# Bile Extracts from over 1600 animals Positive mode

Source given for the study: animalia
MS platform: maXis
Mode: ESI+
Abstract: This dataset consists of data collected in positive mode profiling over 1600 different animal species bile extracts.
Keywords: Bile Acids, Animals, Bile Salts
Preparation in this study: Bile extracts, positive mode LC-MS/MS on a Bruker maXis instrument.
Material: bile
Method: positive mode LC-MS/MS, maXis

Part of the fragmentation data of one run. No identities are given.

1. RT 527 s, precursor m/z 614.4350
- 177.087   6
- 216.926   5
- 226.955   5
- 359.225   4
- 390.183   17
- 502.313   40
- 503.276   6
- 503.321   8
- 612.345   4
- 614.440   100

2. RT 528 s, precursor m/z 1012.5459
- 146.982   20
- 147.984   4
- 159.958   3
- 164.988   6
- 171.124   3
- 226.951   6
- 404.853   3
- 404.893   3
- 472.914   3
- 542.212   3
- 559.474   4
- 603.557   5
- 604.529   6
- 625.517   17
- 626.457   3
- 626.520   5
- 627.507   5
- 749.349   4
- 749.512   27
- 750.523   15
- 751.479   4
- 751.529   7
- 752.543   5
- 782.504   4
- 782.566   5
- 806.567   10
- 808.391   7
- 808.585   100
- 809.485   5
- 809.584   44
- 810.600   22
- 811.568   12
- 812.470   5
- 832.559   4
- 876.593   5
- 952.599   3

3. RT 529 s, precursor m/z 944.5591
- 146.983   56
- 164.995   3
- 184.073   5
- 226.946   4
- 270.975   6
- 336.937   4
- 465.237   5
- 472.865   4
- 532.916   4
- 603.456   5
- 603.534   13
- 604.544   8
- 605.546   5
- 606.545   3
- 623.507   4
- 625.517   36
- 626.525   10
- 627.528   8
- 628.538   6
- 747.534   4
- 749.431   12
- 749.518   37
- 750.434   4
- 750.508   20
- 751.552   6
- 752.530   7
- 782.593   4
- 806.559   7
- 808.340   4
- 808.587   100
- 809.591   33
- 810.308   4
- 810.495   6
- 810.589   27
- 811.590   9
- 812.457   4

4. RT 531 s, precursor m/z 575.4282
- 134.971   5
- 135.003   7
- 158.964   4
- 184.890   4
- 200.949   6
- 237.148   4
- 243.848   4
- 244.978   5
- 260.832   4
- 295.188   22
- 370.789   4
- 533.389   5
- 573.307   4
- 573.487   9
- 575.422   100

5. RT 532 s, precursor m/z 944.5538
- 95.069   5
- 95.081   6
- 146.982   82
- 158.963   5
- 164.998   7
- 200.956   5
- 202.991   4
- 226.951   10
- 305.970   5
- 336.935   7
- 469.338   6
- 472.891   4
- 540.809   4
- 603.528   24
- 604.537   9
- 624.499   6
- 625.509   44
- 626.518   18
- 627.516   11
- 628.523   6
- 749.373   7
- 749.507   84
- 750.361   5
- 750.479   17
- 750.520   24
- 751.535   10
- 752.530   6
- 782.529   5
- 806.535   5
- 807.570   6
- 808.439   9
- 808.582   100
- 809.428   5
- 809.590   60
- 810.595   34
- 811.596   13

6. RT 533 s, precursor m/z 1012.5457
- 146.984   17
- 164.977   3
- 226.952   11
- 381.961   3
- 430.888   3
- 472.898   4
- 603.530   6
- 605.371   3
- 625.476   8
- 625.520   15
- 626.524   12
- 723.482   4
- 725.358   3
- 747.513   3
- 749.495   17
- 750.224   3
- 750.420   5
- 750.482   7
- 751.404   3
- 751.545   3
- 752.533   3
- 782.563   5
- 807.548   3
- 807.589   3
- 808.361   3
- 808.585   100
- 809.586   36
- 810.490   4
- 810.591   19
- 811.567   7
- 832.588   4
- 876.508   4
- 876.576   7
- 877.519   3
- 1009.649   4
- 1010.500   3

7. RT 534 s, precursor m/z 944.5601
- 146.982   53
- 164.993   8
- 200.948   5
- 216.917   8
- 226.955   7
- 336.926   7
- 465.223   5
- 530.884   5
- 601.531   5
- 603.526   15
- 604.533   8
- 605.451   5
- 605.555   7
- 623.516   6
- 625.520   62
- 626.507   20
- 627.543   7
- 749.508   43
- 750.500   22
- 751.529   6
- 782.559   5
- 783.557   5
- 806.563   8
- 807.575   5
- 808.475   12
- 808.577   100
- 809.448   5
- 809.589   47
- 810.513   8
- 810.604   26
- 811.495   5
- 811.600   11
- 940.580   5
- 940.623   5
- 941.598   7
- 942.563   5

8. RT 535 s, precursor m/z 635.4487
- 158.962   16
- 226.946   19
- 264.273   4
- 283.195   4
- 283.254   10
- 311.296   12
- 312.292   8
- 320.230   4
- 393.185   4
- 409.178   6
- 521.308   26
- 522.314   16
- 523.265   11
- 523.288   11
- 523.331   17
- 524.326   6
- 579.388   4
- 623.265   4
- 632.465   4
- 633.357   11
- 633.432   51
- 635.447   100

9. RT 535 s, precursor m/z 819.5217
- 146.986   46
- 184.073   84
- 186.075   7
- 213.093   6
- 226.950   9
- 259.096   10
- 261.117   8
- 265.106   6
- 277.112   12
- 283.123   13
- 295.110   11
- 298.145   6
- 300.167   5
- 305.097   13
- 323.053   6
- 323.112   35
- 341.305   8
- 379.176   12
- 502.254   9
- 587.343   6
- 599.493   8
- 625.519   6
- 649.513   13
- 707.414   7
- 749.518   8
- 757.536   8
- 759.351   5
- 759.421   6
- 759.509   25
- 760.503   12
- 761.513   7
- 808.582   9
- 816.556   28
- 817.509   10
- 817.564   21
- 819.522   100

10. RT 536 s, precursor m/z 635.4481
- 158.965   23
- 177.118   6
- 226.881   6
- 226.949   38
- 252.884   7
- 264.260   7
- 280.064   6
- 283.259   16
- 311.287   6
- 335.108   8
- 393.267   6
- 409.195   12
- 410.187   6
- 521.248   9
- 521.298   42
- 522.195   6
- 522.304   16
- 523.276   10
- 523.338   20
- 577.370   5
- 632.514   6
- 633.205   8
- 633.299   8
- 633.382   32
- 633.446   73
- 633.541   6
- 635.450   100

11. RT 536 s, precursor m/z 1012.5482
- 95.094   4
- 146.981   24
- 147.989   4
- 153.139   4
- 226.954   12
- 329.236   4
- 463.142   4
- 599.496   5
- 602.217   5
- 603.478   5
- 605.541   6
- 623.500   4
- 625.434   5
- 625.502   24
- 626.519   6
- 627.529   6
- 674.793   4
- 723.456   4
- 749.508   25
- 750.507   13
- 751.527   8
- 782.563   4
- 806.574   6
- 807.567   8
- 808.444   6
- 808.587   100
- 809.508   12
- 809.581   61
- 810.441   5
- 810.592   41
- 811.561   4
- 811.606   10
- 876.579   9
- 877.563   5
- 1009.748   4
- 1010.686   4

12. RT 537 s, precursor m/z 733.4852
- 158.956   3
- 173.102   2
- 184.073   21
- 186.080   2
- 200.950   3
- 205.087   3
- 207.102   6
- 217.089   6
- 226.954   4
- 233.082   3
- 235.097   5
- 237.074   3
- 261.072   6
- 269.101   3
- 279.084   19
- 297.037   2
- 297.094   24
- 298.099   5
- 305.186   3
- 353.156   5
- 443.294   2
- 449.211   3
- 506.259   2
- 561.252   2
- 561.333   10
- 562.334   6
- 617.386   3
- 618.407   3
- 621.369   8
- 622.355   4
- 673.465   22
- 674.462   11
- 675.469   4
- 730.527   9
- 731.518   5
- 733.487   100

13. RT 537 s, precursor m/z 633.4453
- 158.966   54
- 171.063   12
- 181.048   12
- 226.884   16
- 226.949   81
- 275.109   12
- 295.170   11
- 295.197   34
- 353.112   12
- 353.233   100
- 354.234   15
- 379.248   53
- 409.183   29
- 521.306   40
- 522.288   14
- 523.283   25
- 592.423   14
- 597.457   14
- 630.423   14
- 630.537   13
- 631.444   19
- 631.492   41

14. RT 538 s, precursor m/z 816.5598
- 125.000   3
- 146.982   7
- 184.072   100
- 185.076   13
- 186.079   4
- 200.944   3
- 207.996   4
- 259.087   2
- 270.977   3
- 293.165   3
- 305.105   2
- 323.115   6
- 704.441   3
- 756.532   5
- 813.559   3
- 814.507   3
- 814.575   3
- 816.563   13

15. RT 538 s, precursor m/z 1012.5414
- 146.985   32
- 164.990   6
- 200.954   5
- 226.949   6
- 270.977   8
- 362.904   5
- 394.870   6
- 472.900   7
- 514.892   5
- 603.542   5
- 613.523   4
- 625.511   25
- 626.523   9
- 627.547   5
- 666.177   4
- 749.515   29
- 750.442   5
- 750.522   14
- 775.507   4
- 782.497   4
- 806.562   7
- 806.626   5
- 807.567   6
- 808.429   19
- 808.501   30
- 808.583   100
- 809.423   6
- 809.519   16
- 809.589   37
- 810.573   11
- 810.615   13
- 811.545   5
- 811.587   6
- 832.578   6
- 834.627   5
- 876.562   10

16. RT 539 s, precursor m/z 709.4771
- 200.953   8
- 379.241   7
- 673.263   2
- 673.359   5
- 673.500   100
- 674.500   40
- 675.514   9
- 676.502   3
- 706.530   4
- 707.537   4
- 709.484   17

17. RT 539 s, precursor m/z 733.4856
- 184.071   23
- 187.075   4
- 193.083   6
- 205.087   6
- 207.104   8
- 217.083   4
- 221.079   3
- 226.955   4
- 233.081   13
- 235.096   8
- 239.090   11
- 251.088   7
- 255.088   3
- 257.086   5
- 257.105   5
- 261.071   7
- 279.083   25
- 280.088   5
- 297.095   43
- 298.106   5
- 353.158   10
- 449.211   5
- 561.328   11
- 562.349   4
- 563.346   3
- 618.397   5
- 621.303   5
- 621.351   10
- 622.362   6
- 673.359   3
- 673.466   21
- 674.468   12
- 675.472   4
- 730.518   17
- 731.530   18
- 733.485   100

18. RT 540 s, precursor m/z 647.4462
- 135.007   1
- 149.063   1
- 158.959   1
- 190.098   1
- 193.050   2
- 195.055   1
- 209.079   1
- 211.059   3
- 213.075   5
- 229.038   1
- 229.071   5
- 230.077   1
- 322.147   1
- 350.120   2
- 365.179   1
- 405.201   1
- 423.190   4
- 424.197   1
- 461.246   2
- 475.291   2
- 476.318   1
- 479.280   1
- 518.340   1
- 535.220   1
- 535.324   26
- 536.225   2
- 536.318   6
- 537.331   4
- 538.339   1
- 587.429   3
- 589.441   1
- 591.393   2
- 592.347   1
- 645.497   3
- 645.570   1
- 647.447   100

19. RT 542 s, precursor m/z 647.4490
- 135.001   1
- 147.047   1
- 149.053   1
- 167.071   1
- 193.051   1
- 195.026   1
- 195.067   3
- 211.059   3
- 213.076   10
- 214.074   2
- 229.066   2
- 254.149   1
- 365.185   1
- 405.192   2
- 423.146   2
- 423.196   6
- 424.201   2
- 425.204   2
- 461.249   2
- 477.318   3
- 479.260   3
- 535.185   1
- 535.323   33
- 536.243   1
- 536.320   6
- 537.337   7
- 538.340   2
- 589.383   1
- 589.436   3
- 590.449   1
- 591.343   1
- 591.388   3
- 592.319   1
- 592.395   1
- 645.472   1
- 647.448   100

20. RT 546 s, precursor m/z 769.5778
- 97.103   3
- 107.970   3
- 134.998   4
- 146.976   4
- 158.966   7
- 164.010   6
- 177.057   4
- 184.072   22
- 194.987   3
- 195.005   7
- 200.958   3
- 216.918   4
- 226.949   41
- 263.235   4
- 265.251   4
- 269.101   4
- 270.972   3
- 294.936   3
- 296.866   3
- 328.895   3
- 330.250   4
- 331.014   3
- 337.905   3
- 362.848   4
- 362.940   5
- 394.856   3
- 443.246   3
- 565.488   3
- 586.482   3
- 626.495   3
- 627.527   3
- 628.526   3
- 709.502   4
- 725.516   4
- 769.589   100

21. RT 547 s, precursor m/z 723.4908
- 134.997   6
- 146.959   4
- 158.968   9
- 164.915   6
- 200.959   7
- 205.081   11
- 216.942   4
- 226.944   9
- 228.959   5
- 244.977   13
- 269.100   5
- 284.917   5
- 313.048   4
- 315.013   5
- 348.140   5
- 379.248   6
- 434.857   4
- 526.272   6
- 585.434   4
- 666.385   4
- 685.362   5
- 685.436   5
- 687.359   6
- 687.519   100
- 688.359   6
- 688.516   20
- 689.454   8
- 689.511   14
- 719.535   4
- 720.543   7
- 721.561   10
- 723.493   12

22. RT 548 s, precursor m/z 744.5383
- 184.071   11
- 187.071   4
- 200.952   20
- 205.081   5
- 223.098   4
- 226.953   6
- 233.079   15
- 244.126   5
- 251.061   7
- 251.092   35
- 269.101   54
- 270.104   6
- 270.973   4
- 280.159   4
- 288.117   4
- 308.147   16
- 309.149   6
- 310.157   4
- 336.934   5
- 460.262   5
- 463.233   4
- 515.331   4
- 572.395   9
- 575.359   5
- 605.551   5
- 630.398   7
- 632.401   10
- 635.377   7
- 684.522   17
- 685.499   4
- 685.534   5
- 687.485   18
- 688.458   5
- 688.487   5
- 742.527   30
- 744.538   100

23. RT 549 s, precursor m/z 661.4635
- 135.003   1
- 151.076   1
- 161.058   2
- 179.073   6
- 189.055   3
- 197.076   4
- 207.065   6
- 225.075   39
- 226.047   1
- 226.078   6
- 226.947   1
- 243.081   3
- 377.192   7
- 378.194   1
- 437.210   4
- 438.211   1
- 489.314   11
- 490.325   3
- 491.333   1
- 546.370   1
- 549.334   16
- 550.343   5
- 551.348   1
- 601.357   2
- 601.440   14
- 602.442   6
- 603.456   1
- 658.502   3
- 659.434   1
- 659.498   3
- 661.463   100

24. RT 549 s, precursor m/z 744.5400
- 135.003   6
- 184.072   14
- 200.950   22
- 205.086   18
- 206.092   6
- 216.141   4
- 226.948   5
- 233.078   9
- 244.133   5
- 251.090   86
- 252.094   5
- 262.140   8
- 269.101   41
- 270.116   4
- 270.971   5
- 290.133   4
- 297.096   4
- 308.154   18
- 326.162   7
- 336.918   7
- 460.266   5
- 463.231   5
- 572.386   13
- 573.398   7
- 575.341   9
- 603.527   5
- 630.398   6
- 631.399   4
- 632.406   11
- 635.370   8
- 684.517   15
- 685.520   8
- 687.481   14
- 688.478   8
- 742.522   37
- 744.540   100

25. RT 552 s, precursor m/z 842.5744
- 146.981   3
- 184.063   3
- 200.954   6
- 226.933   4
- 226.958   10
- 272.139   2
- 282.148   2
- 300.159   7
- 318.163   9
- 319.170   2
- 328.151   5
- 336.922   3
- 346.164   19
- 347.168   12
- 352.902   3
- 362.928   3
- 364.176   14
- 365.174   3
- 476.294   2
- 599.495   2
- 610.389   2
- 670.438   4
- 671.427   3
- 722.497   2
- 731.478   3
- 782.501   7
- 782.558   18
- 783.388   2
- 783.572   11
- 784.543   2
- 784.605   3
- 839.610   2
- 840.469   3
- 840.513   5
- 840.608   2
- 842.576   100

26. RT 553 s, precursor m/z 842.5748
- 146.985   3
- 158.970   3
- 184.077   3
- 200.954   4
- 226.948   7
- 272.176   2
- 282.144   4
- 300.119   2
- 300.161   9
- 301.164   2
- 318.168   11
- 328.153   6
- 346.089   2
- 346.162   21
- 347.170   7
- 362.923   2
- 364.173   13
- 365.173   4
- 374.169   2
- 542.258   3
- 610.403   4
- 670.415   4
- 671.425   3
- 722.543   3
- 723.522   3
- 730.392   2
- 730.452   5
- 731.468   2
- 761.603   3
- 782.464   3
- 782.559   16
- 783.568   10
- 784.558   5
- 809.565   3
- 840.512   4
- 842.576   100

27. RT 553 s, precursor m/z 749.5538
- 135.002   4
- 182.081   3
- 184.074   11
- 189.094   3
- 200.957   4
- 205.089   7
- 216.918   4
- 223.097   6
- 226.944   4
- 228.194   3
- 233.079   4
- 251.091   35
- 252.095   6
- 269.105   15
- 270.106   3
- 270.982   3
- 275.202   5
- 293.164   3
- 311.115   3
- 320.139   3
- 381.213   3
- 463.232   2
- 469.313   4
- 575.344   3
- 636.420   2
- 666.526   6
- 687.440   2
- 687.480   5
- 688.459   3
- 688.505   10
- 689.476   3
- 689.518   3
- 745.548   3
- 746.538   4
- 747.511   26
- 749.551   100

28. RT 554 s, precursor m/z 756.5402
- 183.069   2
- 184.074   100
- 185.075   2
- 200.952   3
- 216.926   4
- 226.943   6
- 228.134   4
- 246.154   2
- 256.131   8
- 274.148   10
- 275.140   2
- 284.110   2
- 292.150   8
- 293.159   2
- 302.109   5
- 302.139   4
- 317.168   5
- 320.147   48
- 321.150   5
- 322.158   3
- 338.161   5
- 352.896   2
- 420.899   2
- 472.268   7
- 584.383   11
- 585.388   4
- 644.254   2
- 644.409   12
- 645.424   4
- 696.406   2
- 696.512   15
- 697.490   9
- 753.496   2
- 753.569   3
- 754.541   3
- 756.537   100

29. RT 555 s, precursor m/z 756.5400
- 158.963   1
- 184.074   62
- 185.083   3
- 226.945   3
- 228.140   3
- 246.146   4
- 247.151   2
- 256.132   7
- 274.145   8
- 275.148   2
- 292.159   4
- 293.158   2
- 302.140   4
- 317.170   4
- 320.149   34
- 321.148   7
- 322.158   1
- 338.160   4
- 472.267   4
- 473.273   1
- 501.327   3
- 532.278   1
- 584.393   12
- 585.347   2
- 585.401   4
- 586.393   2
- 644.406   12
- 645.410   4
- 696.330   1
- 696.519   16
- 697.521   9
- 698.506   2
- 756.541   100

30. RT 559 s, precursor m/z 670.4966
- 134.998   1
- 158.956   2
- 200.945   3
- 226.946   3
- 270.981   3
- 316.118   1
- 334.122   4
- 334.251   2
- 335.131   1
- 428.229   2
- 446.164   1
- 446.247   15
- 447.246   4
- 448.263   2
- 558.318   7
- 558.378   29
- 559.380   13
- 560.385   1
- 629.326   2
- 668.578   1
- 670.501   100

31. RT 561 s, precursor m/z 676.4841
- 173.143   5
- 200.952   60
- 216.921   4
- 226.903   4
- 226.946   6
- 269.003   4
- 270.973   18
- 336.926   34
- 404.919   12
- 563.243   5
- 563.344   15
- 564.355   11
- 615.443   6
- 673.484   8
- 674.507   12
- 674.658   4
- 676.487   100

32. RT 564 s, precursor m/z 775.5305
- 135.006   4
- 146.981   3
- 158.966   9
- 174.957   3
- 184.022   3
- 184.071   100
- 185.076   10
- 195.008   3
- 200.950   15
- 221.080   5
- 226.949   15
- 239.092   3
- 244.979   4
- 265.092   3
- 267.092   5
- 270.973   4
- 285.098   10
- 299.108   3
- 302.921   4
- 336.212   3
- 336.925   6
- 342.152   3
- 380.966   3
- 434.880   3
- 437.175   4
- 502.270   3
- 551.296   4
- 605.384   3
- 663.405   18
- 664.412   12
- 665.387   5
- 665.434   3
- 717.530   5
- 773.064   3
- 773.478   3
- 775.536   99

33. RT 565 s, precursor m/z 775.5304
- 147.993   2
- 158.960   2
- 184.073   95
- 185.079   10
- 186.069   3
- 193.092   3
- 200.951   10
- 216.923   3
- 221.072   3
- 226.956   6
- 249.078   3
- 267.088   5
- 283.077   2
- 285.035   3
- 285.077   3
- 285.105   4
- 327.224   2
- 336.916   3
- 341.158   3
- 359.005   2
- 378.911   2
- 380.789   2
- 393.271   2
- 438.907   2
- 502.248   4
- 543.259   2
- 625.516   2
- 663.401   22
- 664.368   4
- 664.423   5
- 665.419   4
- 771.499   2
- 772.468   2
- 772.516   3
- 773.087   4
- 775.534   100

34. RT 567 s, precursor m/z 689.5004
- 135.000   3
- 158.970   6
- 216.923   11
- 226.954   10
- 353.119   8
- 403.213   3
- 411.259   7
- 421.262   4
- 465.247   12
- 466.249   3
- 467.265   3
- 522.314   3
- 577.249   4
- 577.334   21
- 577.365   23
- 578.325   3
- 578.378   13
- 579.228   3
- 685.547   4
- 686.421   6
- 686.565   8
- 686.627   6
- 687.416   6
- 687.471   8
- 687.508   8
- 687.596   7
- 689.491   100

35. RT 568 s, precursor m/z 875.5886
- 146.979   19
- 165.164   5
- 231.102   7
- 259.096   15
- 277.107   10
- 287.084   7
- 295.129   6
- 305.098   18
- 323.066   18
- 323.115   51
- 324.119   7
- 362.149   5
- 379.179   4
- 380.181   5
- 397.180   4
- 603.499   5
- 625.514   25
- 626.521   7
- 700.483   5
- 703.444   6
- 704.464   6
- 749.529   9
- 750.485   7
- 755.538   5
- 808.577   35
- 809.579   15
- 810.595   5
- 812.600   8
- 813.611   5
- 815.562   14
- 816.570   7
- 817.575   4
- 871.557   5
- 872.618   32
- 873.614   31
- 875.591   100

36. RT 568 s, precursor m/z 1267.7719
- 1199.391   2
- 1199.483   6
- 1199.514   6
- 1199.640   11
- 1199.770   100
- 1200.528   3
- 1200.585   4
- 1200.785   89
- 1201.602   3
- 1201.789   32
- 1202.790   11

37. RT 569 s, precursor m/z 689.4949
- 243.125   7
- 303.241   7
- 411.267   6
- 465.188   5
- 465.238   26
- 467.254   6
- 575.428   6
- 577.268   6
- 577.359   24
- 578.335   6
- 579.392   31
- 580.329   6
- 580.386   14
- 686.444   7
- 686.479   9
- 687.551   10
- 687.602   8
- 689.492   100

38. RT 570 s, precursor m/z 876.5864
- 146.981   63
- 200.944   7
- 226.950   8
- 259.102   14
- 277.103   15
- 287.088   10
- 305.099   26
- 323.109   88
- 324.116   10
- 380.167   8
- 435.233   6
- 603.524   11
- 604.542   10
- 625.505   37
- 626.515   9
- 627.517   9
- 749.505   27
- 750.440   14
- 750.517   14
- 751.505   6
- 808.449   8
- 808.579   81
- 809.495   9
- 809.576   36
- 810.586   11
- 812.616   11
- 813.592   8
- 813.642   9
- 815.573   23
- 816.534   11
- 816.570   11
- 872.517   11
- 872.622   52
- 873.631   49
- 874.609   20
- 876.584   100

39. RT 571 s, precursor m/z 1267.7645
- 226.957   6
- 264.265   5
- 808.550   10
- 1199.488   5
- 1199.585   6
- 1199.636   12
- 1199.773   100
- 1200.493   7
- 1200.568   8
- 1200.761   52
- 1201.665   10
- 1201.719   15
- 1201.778   31
- 1202.716   8

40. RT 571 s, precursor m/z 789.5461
- 184.073   100
- 185.075   8
- 207.102   4
- 217.086   2
- 235.095   5
- 251.087   2
- 279.084   13
- 280.085   2
- 297.096   17
- 298.098   3
- 353.155   2
- 617.399   6
- 618.398   2
- 677.425   6
- 678.429   3
- 729.523   11
- 730.522   5
- 786.591   7
- 787.605   4
- 789.547   78
